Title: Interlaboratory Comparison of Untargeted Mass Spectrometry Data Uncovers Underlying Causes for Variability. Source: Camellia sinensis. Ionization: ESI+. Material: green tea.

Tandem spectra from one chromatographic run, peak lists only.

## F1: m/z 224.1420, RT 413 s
50-100%:
165.055
10-50%:
93.071 / 101.950 / 121.066 / 166.060
0-10%:
58.065 / 79.055 / 99.971 / 100.114 / 102.927 / 119.051 / 122.068 / 137.964 / 182.970

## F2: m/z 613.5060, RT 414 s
50-100%:
261.221 / 335.257 / 337.272 / 595.471 / 596.471
10-50%:
161.132 / 243.215 / 259.209 / 262.226 / 333.235 / 333.251 / 336.263 / 521.435 / 539.439

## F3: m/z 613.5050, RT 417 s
50-100%:
261.220 / 333.244 / 335.260 / 337.275 / 595.470 / 596.477
10-50%:
95.087 / 109.101 / 149.130 / 259.200 / 336.264 / 489.349 / 521.437 / 522.435

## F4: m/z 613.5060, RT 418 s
50-100%:
335.255 / 337.272 / 595.473
10-50%:
135.118 / 241.193 / 259.203 / 261.224 / 333.240 / 336.264 / 503.378 / 521.432 / 539.441 / 543.402 / 596.470

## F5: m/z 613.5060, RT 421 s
50-100%:
335.259 / 337.274 / 595.460
10-50%:
241.189 / 259.206 / 261.222 / 333.242 / 336.259 / 338.276 / 489.355 / 521.441 / 595.485 / 596.476 / 597.475

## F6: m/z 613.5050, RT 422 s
50-100%:
335.257 / 595.472
10-50%:
149.134 / 234.908 / 259.206 / 261.220 / 262.224 / 333.234 / 333.250 / 336.257 / 337.272 / 435.087 / 543.415 / 596.469

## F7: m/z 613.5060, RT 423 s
50-100%:
335.259 / 595.475
10-50%:
234.911 / 241.178 / 259.205 / 261.221 / 263.234 / 316.232 / 333.245 / 336.266 / 337.272 / 435.091 / 521.441 / 596.476

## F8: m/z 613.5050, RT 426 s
50-100%:
261.221 / 335.259 / 595.473 / 596.479
10-50%:
135.117 / 234.910 / 259.205 / 262.228 / 336.260 / 337.275 / 435.094 / 521.432 / 533.068 / 539.449

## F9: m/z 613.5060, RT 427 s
50-100%:
261.221 / 335.257 / 336.263 / 337.272 / 595.474
10-50%:
234.908 / 259.204 / 333.241 / 338.279 / 435.090 / 503.373 / 521.434 / 533.069 / 596.479

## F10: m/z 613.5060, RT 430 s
50-100%:
261.221 / 335.257 / 595.473
10-50%:
147.115 / 234.906 / 259.205 / 333.242 / 336.263 / 337.273 / 435.091 / 521.435 / 533.073 / 539.440 / 596.471

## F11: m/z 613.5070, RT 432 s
50-100%:
261.222 / 335.259 / 595.471
10-50%:
109.103 / 234.909 / 259.207 / 333.242 / 336.260 / 337.273 / 353.273 / 435.095 / 521.432 / 539.448 / 596.470

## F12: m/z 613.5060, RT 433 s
50-100%:
261.221 / 335.258 / 595.472
10-50%:
95.087 / 259.205 / 333.244 / 336.260 / 337.274 / 338.278 / 353.269 / 435.087 / 521.435 / 539.445 / 596.473

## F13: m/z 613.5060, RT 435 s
50-100%:
261.221 / 335.257 / 337.271 / 595.469
10-50%:
109.100 / 234.910 / 259.206 / 333.244 / 336.266 / 337.284 / 435.093 / 521.424 / 533.075 / 596.473

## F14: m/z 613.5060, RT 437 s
50-100%:
335.258 / 595.472
10-50%:
135.120 / 161.130 / 259.206 / 261.221 / 333.246 / 336.263 / 337.275 / 435.094 / 489.357 / 521.439 / 533.063 / 596.477

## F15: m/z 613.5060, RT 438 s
50-100%:
335.258 / 337.270 / 595.469 / 596.474
10-50%:
109.105 / 234.912 / 259.208 / 261.218 / 333.243 / 336.262 / 337.286 / 435.091 / 521.440 / 539.436

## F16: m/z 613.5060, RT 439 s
50-100%:
335.257 / 337.274 / 595.470
10-50%:
241.192 / 259.205 / 261.222 / 333.244 / 336.262 / 521.432 / 529.390 / 531.404 / 539.442 / 596.475 / 597.479

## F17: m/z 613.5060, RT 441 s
50-100%:
261.225 / 335.258 / 337.275 / 595.475
10-50%:
133.096 / 161.134 / 259.205 / 333.243 / 336.263 / 503.370 / 521.439 / 539.447 / 543.405 / 596.471

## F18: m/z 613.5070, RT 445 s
50-100%:
335.259 / 595.474
10-50%:
241.190 / 259.206 / 261.221 / 262.224 / 317.246 / 333.240 / 336.260 / 337.273 / 521.435 / 543.410 / 596.478 / 597.473

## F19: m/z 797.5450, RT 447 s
50-100%:
177.112 / 184.074 / 519.289

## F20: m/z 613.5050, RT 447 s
50-100%:
261.221 / 335.258 / 595.472
10-50%:
123.117 / 243.209 / 259.206 / 333.244 / 337.273 / 338.275 / 503.371 / 521.426 / 539.445 / 596.472
0-10%:
231.209

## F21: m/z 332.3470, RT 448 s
50-100%:
240.269 / 252.882
10-50%:
91.055 / 241.268
0-10%:
95.085 / 234.864 / 234.876 / 249.880 / 250.882 / 254.873

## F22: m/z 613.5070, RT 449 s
50-100%:
261.220 / 335.257 / 337.273 / 595.473
10-50%:
109.102 / 135.117 / 259.208 / 279.232 / 333.242 / 336.259 / 338.279 / 503.372 / 521.435 / 596.481

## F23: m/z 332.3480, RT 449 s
50-100%:
240.269 / 252.881
10-50%:
91.055 / 234.870 / 241.272
0-10%:
95.087

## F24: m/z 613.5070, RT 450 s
50-100%:
335.260 / 337.274 / 595.472
10-50%:
95.086 / 161.135 / 259.207 / 261.220 / 262.224 / 333.240 / 336.260 / 489.359 / 521.435 / 539.446 / 596.478

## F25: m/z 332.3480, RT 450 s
50-100%:
240.269 / 252.882
10-50%:
91.055 / 234.872 / 241.272
0-10%:
95.086 / 250.881

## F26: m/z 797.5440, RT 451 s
50-100%:
184.075 / 519.301
10-50%:
520.296

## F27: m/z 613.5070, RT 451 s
50-100%:
335.257 / 337.276 / 595.472
10-50%:
241.193 / 259.206 / 261.222 / 333.243 / 336.264 / 503.371 / 521.431 / 539.450 / 540.452 / 596.472 / 597.482

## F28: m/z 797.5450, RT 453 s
50-100%:
519.287
10-50%:
184.074

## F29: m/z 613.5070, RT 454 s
50-100%:
335.258 / 337.272 / 595.473
10-50%:
109.103 / 241.195 / 259.206 / 261.222 / 333.242 / 336.262 / 489.353 / 521.436 / 522.440 / 539.446 / 596.476

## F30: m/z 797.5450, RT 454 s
50-100%:
184.075 / 519.292

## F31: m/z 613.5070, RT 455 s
50-100%:
261.221 / 335.259 / 595.472
10-50%:
161.134 / 259.206 / 262.223 / 333.244 / 336.262 / 337.269 / 521.438 / 522.437 / 539.444 / 596.479 / 597.479

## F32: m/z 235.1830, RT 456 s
50-100%:
179.107
10-50%:
154.905 / 177.920 / 195.088 / 195.930 / 197.925
0-10%:
57.070 / 123.042 / 136.929 / 138.068 / 156.894 / 179.924 / 180.112 / 196.926

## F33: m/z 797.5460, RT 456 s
50-100%:
184.074 / 519.292 / 520.299

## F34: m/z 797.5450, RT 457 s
50-100%:
519.293
10-50%:
184.075 / 520.294

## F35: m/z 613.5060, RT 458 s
50-100%:
335.257 / 595.470
10-50%:
161.134 / 241.192 / 259.207 / 261.224 / 333.242 / 336.261 / 337.275 / 503.377 / 521.437 / 522.433 / 539.448 / 596.479

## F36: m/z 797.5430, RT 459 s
50-100%:
184.076 / 519.294

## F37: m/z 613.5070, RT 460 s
50-100%:
335.257 / 337.273 / 595.470
10-50%:
95.086 / 135.118 / 259.207 / 261.222 / 333.245 / 336.263 / 489.366 / 521.433 / 539.443 / 543.402 / 596.480

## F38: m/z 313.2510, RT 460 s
50-100%:
136.933 / 234.907
10-50%:
216.894
0-10%:
81.077 / 91.055 / 95.087 / 97.107 / 187.110 / 214.226 / 234.867 / 234.929 / 268.255 / 273.894 / 297.166

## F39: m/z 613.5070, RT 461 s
50-100%:
335.260 / 595.473
10-50%:
259.206 / 261.219 / 333.243 / 334.244 / 336.261 / 337.273 / 338.275 / 521.437 / 539.447 / 543.397 / 596.474
0-10%:
109.101

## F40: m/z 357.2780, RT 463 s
50-100%:
234.908 / 319.222
10-50%:
82.074 / 99.116 / 109.100 / 119.080 / 136.929 / 140.064 / 234.876 / 236.851 / 251.246 / 266.296 / 273.223 / 317.177

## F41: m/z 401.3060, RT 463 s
50-100%:
283.262
10-50%:
81.074 / 86.095 / 97.032 / 119.048 / 151.143 / 263.060 / 279.036 / 302.925 / 311.299 / 318.176 / 360.079 / 360.143 / 386.341

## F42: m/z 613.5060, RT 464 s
50-100%:
335.259 / 337.275 / 595.475 / 596.475
10-50%:
173.134 / 259.209 / 261.221 / 262.225 / 333.243 / 336.263 / 338.278 / 503.371 / 521.437 / 539.445

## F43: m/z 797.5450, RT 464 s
50-100%:
184.072 / 519.295
10-50%:
520.296

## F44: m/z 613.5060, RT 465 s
50-100%:
261.222 / 335.259 / 337.273 / 595.472 / 596.474
10-50%:
95.085 / 161.135 / 259.205 / 317.246 / 333.242 / 336.261 / 338.277 / 521.439 / 539.442

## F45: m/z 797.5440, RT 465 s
50-100%:
184.073 / 519.295

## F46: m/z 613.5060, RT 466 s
50-100%:
335.258 / 337.273 / 595.473
10-50%:
241.194 / 259.206 / 261.222 / 333.242 / 336.260 / 338.276 / 503.373 / 521.434 / 539.449 / 596.476 / 597.483

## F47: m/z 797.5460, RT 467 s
50-100%:
519.295
10-50%:
184.075

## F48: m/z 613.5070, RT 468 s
50-100%:
335.260 / 595.474
10-50%:
109.102 / 241.190 / 259.205 / 261.223 / 333.242 / 336.263 / 337.273 / 338.281 / 521.436 / 539.448 / 596.477
0-10%:
334.246

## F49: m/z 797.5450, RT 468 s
50-100%:
184.075 / 519.292

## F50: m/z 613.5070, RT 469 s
50-100%:
335.259 / 595.475
10-50%:
259.206 / 261.222 / 333.243 / 336.263 / 337.275 / 338.277 / 489.354 / 503.374 / 521.436 / 522.434 / 596.473 / 597.470

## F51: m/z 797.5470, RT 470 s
50-100%:
184.076 / 519.294
10-50%:
520.293

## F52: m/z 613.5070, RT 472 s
50-100%:
335.258 / 595.473
10-50%:
241.191 / 259.206 / 261.220 / 262.223 / 333.241 / 336.262 / 337.272 / 503.372 / 521.436 / 539.444 / 596.473
0-10%:
338.277

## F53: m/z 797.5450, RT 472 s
50-100%:
519.291
10-50%:
184.075 / 399.250

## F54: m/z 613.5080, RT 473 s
50-100%:
335.259 / 337.275 / 595.473
10-50%:
161.133 / 259.205 / 261.222 / 333.242 / 336.262 / 338.277 / 503.373 / 521.436 / 529.388 / 539.450 / 596.477

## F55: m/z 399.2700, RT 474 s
50-100%:
199.074
10-50%:
83.086 / 101.097 / 143.010 / 299.162 / 357.148
0-10%:
55.056 / 57.069 / 125.001 / 200.076 / 243.099 / 283.262 / 300.164 / 358.150

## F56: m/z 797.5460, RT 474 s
50-100%:
184.074 / 519.290

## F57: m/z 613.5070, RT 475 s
50-100%:
335.259 / 595.472
10-50%:
259.207 / 261.222 / 333.243 / 336.260 / 337.274 / 489.361 / 503.378 / 521.440 / 522.440 / 539.445 / 596.473 / 597.473

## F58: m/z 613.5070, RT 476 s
50-100%:
261.222 / 335.259 / 595.473
10-50%:
109.102 / 135.117 / 241.192 / 259.206 / 333.244 / 336.263 / 337.274 / 338.278 / 521.435 / 539.442 / 596.474

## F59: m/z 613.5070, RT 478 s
50-100%:
335.259 / 337.273 / 595.473
10-50%:
95.087 / 123.118 / 147.117 / 259.207 / 261.222 / 333.244 / 336.263 / 503.377 / 521.438 / 539.450 / 596.474

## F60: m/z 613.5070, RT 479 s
50-100%:
335.259 / 595.474
10-50%:
259.206 / 261.222 / 333.243 / 336.262 / 337.274 / 338.278 / 489.357 / 521.437 / 539.447 / 543.406 / 596.476 / 597.476

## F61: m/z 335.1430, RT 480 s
50-100%:
252.880
10-50%:
81.070 / 91.056 / 93.070 / 95.087 / 109.102 / 119.086 / 121.101 / 123.118 / 135.117 / 149.132 / 234.875 / 254.878 / 261.221

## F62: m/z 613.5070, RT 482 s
50-100%:
335.259 / 337.273 / 595.473
10-50%:
135.118 / 241.193 / 259.206 / 261.222 / 333.243 / 336.260 / 338.274 / 489.358 / 521.435 / 539.446 / 596.476

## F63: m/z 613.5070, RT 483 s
50-100%:
335.259 / 595.473
10-50%:
161.132 / 259.206 / 261.222 / 333.242 / 336.261 / 337.274 / 338.277 / 489.360 / 503.376 / 521.436 / 539.442 / 596.475

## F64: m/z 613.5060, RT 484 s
50-100%:
335.258 / 337.274 / 595.471
10-50%:
109.102 / 241.189 / 259.207 / 261.221 / 333.241 / 336.262 / 338.278 / 503.376 / 521.433 / 539.445 / 596.474

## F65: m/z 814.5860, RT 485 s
50-100%:
184.074
10-50%:
780.551 / 796.547
0-10%:
185.077 / 645.433 / 685.477 / 726.474 / 727.479 / 779.540 / 781.544 / 781.575 / 782.567 / 797.547 / 798.548

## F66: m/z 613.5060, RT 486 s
50-100%:
335.259 / 337.273 / 595.472
10-50%:
241.195 / 259.206 / 261.221 / 333.243 / 334.246 / 336.261 / 338.274 / 503.374 / 521.434 / 539.445 / 596.475

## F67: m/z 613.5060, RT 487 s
50-100%:
335.258 / 337.273 / 595.472
10-50%:
241.189 / 259.205 / 261.221 / 333.243 / 336.262 / 338.275 / 503.373 / 521.434 / 539.441 / 543.402 / 596.474

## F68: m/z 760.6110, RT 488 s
50-100%:
184.074
0-10%:
184.106 / 185.078

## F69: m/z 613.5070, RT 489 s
50-100%:
261.222 / 335.259 / 337.274 / 595.471
10-50%:
241.191 / 259.207 / 333.242 / 336.261 / 338.276 / 521.435 / 522.431 / 539.445 / 543.406 / 596.474

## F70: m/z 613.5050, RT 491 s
50-100%:
335.258 / 595.472
10-50%:
109.102 / 147.116 / 259.207 / 261.222 / 333.243 / 336.261 / 337.274 / 503.374 / 521.436 / 539.448 / 543.401 / 596.475

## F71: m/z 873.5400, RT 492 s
50-100%:
335.259 / 613.482
10-50%:
261.222 / 333.242 / 336.262 / 337.273 / 595.471 / 596.473 / 614.487
0-10%:
243.212 / 259.206 / 317.247 / 338.277 / 615.486

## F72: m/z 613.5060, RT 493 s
50-100%:
261.222 / 335.259 / 337.274 / 595.473
10-50%:
241.192 / 259.206 / 333.243 / 336.263 / 338.275 / 503.372 / 521.436 / 539.446 / 543.407 / 596.476

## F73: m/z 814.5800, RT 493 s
50-100%:
184.074
10-50%:
780.551 / 796.547
0-10%:
185.078 / 520.335 / 685.450 / 685.473 / 686.440 / 726.475 / 778.533 / 781.552 / 782.558 / 797.546 / 798.548

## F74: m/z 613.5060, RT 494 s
50-100%:
335.258 / 337.273 / 595.471
10-50%:
147.118 / 241.196 / 259.207 / 261.222 / 333.243 / 336.264 / 503.373 / 521.434 / 522.437 / 539.446 / 596.474

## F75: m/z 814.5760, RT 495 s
50-100%:
184.074
10-50%:
780.551 / 796.548
0-10%:
184.114 / 185.078 / 645.435 / 685.461 / 686.458 / 726.467 / 779.540 / 781.556 / 782.560 / 797.550 / 798.554

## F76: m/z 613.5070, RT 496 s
50-100%:
335.258 / 595.473
10-50%:
109.102 / 241.195 / 259.206 / 261.221 / 333.243 / 336.262 / 337.273 / 503.373 / 521.435 / 522.440 / 539.445 / 596.474

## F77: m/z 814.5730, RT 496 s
50-100%:
184.074
10-50%:
780.548 / 796.547
0-10%:
185.078 / 186.076 / 561.337 / 685.469 / 779.546 / 781.560 / 782.555 / 797.546 / 798.553

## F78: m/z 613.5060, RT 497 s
50-100%:
335.258 / 337.273 / 595.471
10-50%:
241.191 / 259.206 / 261.221 / 333.242 / 336.261 / 338.277 / 503.375 / 521.435 / 522.440 / 539.445 / 596.476

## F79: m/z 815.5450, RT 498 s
50-100%:
184.074
10-50%:
780.552 / 781.557 / 796.544 / 797.551
0-10%:
185.077 / 686.465 / 778.529 / 779.542 / 782.571 / 798.544

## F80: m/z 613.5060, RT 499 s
50-100%:
261.221 / 335.258 / 337.273 / 595.471
10-50%:
241.190 / 259.206 / 333.242 / 336.261 / 338.277 / 489.358 / 503.372 / 521.435 / 539.448 / 596.475

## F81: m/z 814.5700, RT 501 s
50-100%:
184.074
10-50%:
780.553 / 796.548 / 814.564
0-10%:
185.078 / 685.469 / 686.441 / 778.529 / 779.540 / 781.556 / 782.560 / 797.553 / 797.607 / 798.561

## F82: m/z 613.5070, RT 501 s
50-100%:
335.259 / 337.274 / 595.472
10-50%:
259.206 / 261.222 / 262.224 / 333.243 / 336.262 / 338.277 / 503.371 / 521.437 / 539.444 / 543.404 / 596.474

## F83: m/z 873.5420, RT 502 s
50-100%:
335.259 / 613.483
10-50%:
261.222 / 333.241 / 336.262 / 337.272 / 595.473 / 596.475 / 614.484
0-10%:
243.209 / 259.205 / 338.276 / 521.432 / 615.489

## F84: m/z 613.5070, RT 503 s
50-100%:
335.258 / 337.273 / 595.473
10-50%:
241.196 / 259.206 / 261.222 / 333.243 / 336.262 / 338.277 / 489.358 / 521.435 / 539.445 / 596.475 / 597.479

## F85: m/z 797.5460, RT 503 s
50-100%:
184.073 / 519.293 / 780.552
10-50%:
781.556

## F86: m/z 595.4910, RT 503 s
50-100%:
261.221 / 539.446 / 579.482
10-50%:
95.088 / 105.069 / 121.103 / 133.104 / 135.116 / 173.130 / 243.211 / 317.252 / 333.243 / 335.258 / 521.433

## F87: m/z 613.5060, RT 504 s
50-100%:
261.221 / 335.259 / 337.273 / 595.472
10-50%:
241.192 / 259.206 / 333.243 / 336.262 / 338.277 / 503.373 / 521.435 / 539.447 / 543.406 / 596.476

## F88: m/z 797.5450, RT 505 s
50-100%:
184.074 / 519.294 / 780.551
10-50%:
520.296 / 781.557

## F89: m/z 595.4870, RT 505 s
50-100%:
261.222 / 335.255 / 579.485
10-50%:
105.070 / 121.103 / 133.088 / 135.117 / 159.116 / 161.130 / 177.108 / 317.249 / 327.205 / 521.434 / 539.449

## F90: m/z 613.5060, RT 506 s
50-100%:
335.258 / 337.274 / 595.472
10-50%:
123.117 / 259.206 / 261.221 / 333.243 / 336.261 / 503.373 / 521.433 / 522.438 / 539.446 / 543.401 / 596.475

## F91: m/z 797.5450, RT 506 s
50-100%:
184.074 / 519.293 / 780.554
10-50%:
520.297 / 781.555
